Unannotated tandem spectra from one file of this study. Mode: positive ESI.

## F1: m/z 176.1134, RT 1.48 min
112.0757 37
129.1047 100
130.0863 18

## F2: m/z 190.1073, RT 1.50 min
144.1020 100
190.1074 60

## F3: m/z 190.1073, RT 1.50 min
144.1020 100
190.1074 51

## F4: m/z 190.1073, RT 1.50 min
144.1019 100
190.1072 51

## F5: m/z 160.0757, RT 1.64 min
158.0812 37
160.0757 100

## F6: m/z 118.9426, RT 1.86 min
72.0808 71
73.0841 39
90.9477 100
103.0542 48
118.9427 46

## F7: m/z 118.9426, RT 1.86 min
72.0808 59
73.0841 34
74.9528 33
90.9477 100
91.0542 35
118.9427 53

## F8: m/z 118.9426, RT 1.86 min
58.0279 84
72.0808 50
74.9528 45
90.0541 89
90.9477 100
118.9426 64

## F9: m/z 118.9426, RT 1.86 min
58.0279 41
72.0807 45
74.9528 39
90.0541 42
90.9476 100
118.9426 63

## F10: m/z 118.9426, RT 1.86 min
72.0808 48
74.9528 33
90.9476 100
91.0541 30
118.9426 51

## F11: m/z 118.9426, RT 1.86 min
72.0808 46
74.9528 34
90.9477 100
118.9426 57

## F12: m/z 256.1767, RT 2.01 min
169.1335 48
197.1285 64
256.1768 100

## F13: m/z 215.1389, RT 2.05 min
215.1389 100

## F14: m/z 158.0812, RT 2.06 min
158.0812 100

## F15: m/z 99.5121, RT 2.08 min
98.9841 72
99.0440 100

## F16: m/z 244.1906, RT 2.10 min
87.0441 91
244.1908 100

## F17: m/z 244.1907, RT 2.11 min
144.1020 26
244.1909 100

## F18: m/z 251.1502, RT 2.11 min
110.0712 18
162.0219 15
251.1503 100

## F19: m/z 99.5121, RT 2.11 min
98.9841 64
99.0441 100

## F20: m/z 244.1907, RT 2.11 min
144.1020 26
244.1908 100

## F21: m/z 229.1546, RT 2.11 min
229.1546 100

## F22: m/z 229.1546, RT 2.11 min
70.0652 100
77.0913 25
229.1549 83

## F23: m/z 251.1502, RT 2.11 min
110.0713 100
251.1504 96

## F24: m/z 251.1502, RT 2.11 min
110.0713 100
251.1504 98

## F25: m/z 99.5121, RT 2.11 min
98.9842 100
99.0440 95

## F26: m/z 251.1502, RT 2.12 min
110.0713 16
251.1505 100

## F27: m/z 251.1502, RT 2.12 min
251.1503 100

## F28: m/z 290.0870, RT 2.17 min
226.0712 90
290.0871 100

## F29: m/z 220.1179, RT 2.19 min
220.1179 100

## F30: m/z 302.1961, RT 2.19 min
202.1074 28
302.1964 100

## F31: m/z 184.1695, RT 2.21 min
102.0914 100
184.1697 73

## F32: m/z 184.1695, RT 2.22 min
102.0913 100
184.1696 72

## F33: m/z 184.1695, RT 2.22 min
102.0913 100
184.1696 62

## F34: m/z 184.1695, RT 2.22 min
102.0913 100
184.1696 73

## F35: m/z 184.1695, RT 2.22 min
102.0913 100
184.1696 72

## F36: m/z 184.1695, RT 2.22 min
102.0914 100
184.1697 75

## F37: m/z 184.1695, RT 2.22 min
102.0914 100
184.1697 22

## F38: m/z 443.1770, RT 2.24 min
86.0964 10
110.0713 30
156.0768 63
269.1608 27
443.1771 100

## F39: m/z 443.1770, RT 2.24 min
110.0713 27
156.0768 55
269.1609 42
443.1769 100

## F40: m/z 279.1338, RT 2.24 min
279.1339 100

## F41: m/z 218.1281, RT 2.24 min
155.1117 4
156.0873 26
171.1195 4
200.1046 100
218.1281 20

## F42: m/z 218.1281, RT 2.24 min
142.1082 2
155.1115 5
156.0873 27
171.1197 4
182.0939 2
200.1046 100
218.1273 17

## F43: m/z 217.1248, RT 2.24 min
142.1082 3
155.0845 10
155.1114 5
156.0874 33
171.1199 3
199.1017 39
200.1047 100
217.1258 6

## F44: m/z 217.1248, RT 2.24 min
155.0846 8
155.1115 5
156.0874 31
171.1200 4
199.1016 41
200.1047 100
217.1273 7

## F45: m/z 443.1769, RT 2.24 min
86.0964 31
110.0713 100
156.0768 64
269.1609 27
443.1773 38

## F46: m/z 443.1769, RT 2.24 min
86.0964 21
110.0712 100
156.0767 58
269.1607 42
443.1770 28

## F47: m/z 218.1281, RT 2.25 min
155.1115 4
156.0873 25
171.1198 4
200.1046 100
218.1283 18

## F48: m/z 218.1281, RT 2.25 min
127.0889 2
142.1080 2
155.1115 6
156.0873 29
171.1199 4
200.1046 100
218.1274 16

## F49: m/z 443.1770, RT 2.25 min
86.0964 8
110.0713 24
156.0768 53
269.1609 24
443.1772 100

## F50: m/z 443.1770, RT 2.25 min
110.0713 31
156.0768 62
269.1609 47
443.1770 100

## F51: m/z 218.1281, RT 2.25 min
127.0890 38
142.1081 9
153.0958 4
154.1039 7
155.1114 20
156.0873 91
171.1201 10
182.0940 8
200.1045 100
218.1283 4

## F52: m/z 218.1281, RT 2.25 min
127.0890 52
142.1080 14
153.0958 6
154.1036 7
155.1114 27
156.0873 100
171.1200 11
182.0940 11
200.1046 97

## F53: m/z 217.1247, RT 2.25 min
126.0857 12
127.0890 51
142.1080 14
154.1053 12
155.0846 30
155.1115 25
156.0873 100
171.1199 10
199.1016 36
200.1046 90

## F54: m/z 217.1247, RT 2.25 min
126.0846 9
127.0890 46
142.1080 12
154.1054 10
155.0847 26
155.1116 25
156.0873 95
171.1201 9
199.1015 40
200.1045 100

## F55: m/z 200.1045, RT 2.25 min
98.0780 2
124.0845 6
126.1002 5
127.0891 76
153.0959 7
154.1037 13
155.1115 28
156.0874 100
182.0941 10
200.1047 62

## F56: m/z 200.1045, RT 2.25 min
127.0890 89
155.1115 31
156.0873 100
200.1051 63

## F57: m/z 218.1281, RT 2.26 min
155.1116 4
156.0873 24
171.1195 4
200.1046 100
218.1283 18

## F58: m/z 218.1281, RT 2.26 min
127.0889 2
142.1079 2
155.1113 5
156.0873 28
171.1195 4
200.1046 100
218.1272 15

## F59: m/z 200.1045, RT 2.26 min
127.0890 9
154.1032 2
155.1115 13
156.0873 63
182.0941 5
200.1046 100

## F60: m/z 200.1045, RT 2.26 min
127.0890 11
154.1032 2
155.1114 13
156.0873 64
182.0941 4
200.1047 100

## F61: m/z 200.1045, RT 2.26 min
127.0890 13
155.1114 15
156.0873 71
200.1051 100

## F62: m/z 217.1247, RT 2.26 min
155.0849 9
155.1117 6
156.0874 34
171.1197 4
199.1017 41
200.1047 100
217.1262 6

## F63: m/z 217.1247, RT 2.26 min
155.0846 9
155.1114 5
156.0873 31
171.1198 4
199.1015 38
200.1046 100
217.1271 6

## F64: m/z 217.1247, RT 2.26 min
155.0846 9
155.1113 6
156.0873 34
171.1197 4
199.1016 41
200.1046 100
217.1258 6

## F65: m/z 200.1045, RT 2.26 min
127.0890 8
155.1114 11
156.0873 57
182.0942 4
200.1046 100

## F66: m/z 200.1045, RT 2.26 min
127.0890 13
155.1113 14
156.0873 71
200.1049 100

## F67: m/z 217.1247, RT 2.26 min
126.0856 13
127.0890 51
142.1082 13
154.1057 12
155.0845 31
155.1114 24
156.0873 100
199.1014 44
200.1046 94

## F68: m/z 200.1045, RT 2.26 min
98.0778 3
124.0845 6
126.1002 6
127.0891 88
153.0959 8
154.1035 15
155.1114 29
156.0873 100
182.0940 11
200.1048 62

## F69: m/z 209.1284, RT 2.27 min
209.1284 100

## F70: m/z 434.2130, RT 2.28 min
195.1227 97
196.1261 7
197.1286 6
434.2130 100

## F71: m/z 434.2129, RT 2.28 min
129.1023 14
147.1129 26
260.1969 69
434.2140 100

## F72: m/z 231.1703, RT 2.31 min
86.0964 100
231.1703 36

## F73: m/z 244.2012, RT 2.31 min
243.1977 9
244.2012 100

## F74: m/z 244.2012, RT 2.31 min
92.1102 100
244.2013 38

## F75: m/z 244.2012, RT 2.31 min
74.0867 13
92.1102 100
244.2012 6

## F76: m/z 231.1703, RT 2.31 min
231.1703 100

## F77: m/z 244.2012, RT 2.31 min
92.1102 100
244.2014 36

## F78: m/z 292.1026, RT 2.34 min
292.1026 100

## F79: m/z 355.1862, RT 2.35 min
355.1862 100

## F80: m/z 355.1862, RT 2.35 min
128.0706 13
210.1125 9
355.1863 100

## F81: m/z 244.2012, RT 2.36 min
77.0912 92
92.1102 100
244.2014 81

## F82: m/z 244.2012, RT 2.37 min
77.0913 67
92.1102 100
244.2015 72

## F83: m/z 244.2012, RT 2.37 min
59.0677 11
77.0913 100
92.1102 27
139.1193 4
244.2015 8

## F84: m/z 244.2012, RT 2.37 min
77.0912 81
92.1102 100
244.2015 14

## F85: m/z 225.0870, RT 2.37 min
207.0768 100
225.0883 80

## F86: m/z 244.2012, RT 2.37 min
243.1977 10
244.2012 100

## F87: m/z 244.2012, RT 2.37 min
77.0912 67
92.1102 100
244.2013 68

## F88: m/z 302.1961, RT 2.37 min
102.0913 48
302.1964 100

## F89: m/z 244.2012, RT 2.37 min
77.0913 100
92.1102 27
139.1192 9
197.1928 5
244.2014 49

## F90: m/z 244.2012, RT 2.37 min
77.0913 61
92.1102 100
244.2014 55

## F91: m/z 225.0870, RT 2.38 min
221.0920 5
225.0870 100

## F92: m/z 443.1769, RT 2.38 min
86.0964 46
110.0713 100
156.0768 71
269.1608 24
443.1774 38

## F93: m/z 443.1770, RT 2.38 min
86.0964 13
110.0713 23
156.0768 55
269.1608 21
443.1771 100

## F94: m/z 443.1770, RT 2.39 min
86.0964 14
110.0713 28
156.0768 67
269.1608 25
443.1772 100

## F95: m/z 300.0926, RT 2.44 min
298.0968 100
300.0927 4

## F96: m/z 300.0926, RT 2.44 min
63.0065 3
136.0618 100
137.0663 8
300.0941 42

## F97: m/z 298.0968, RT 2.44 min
298.0968 100

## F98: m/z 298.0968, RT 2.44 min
136.0618 100
298.0968 47

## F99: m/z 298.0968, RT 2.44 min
136.0618 100
298.0967 43

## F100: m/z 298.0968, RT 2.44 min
136.0618 100
298.0968 45
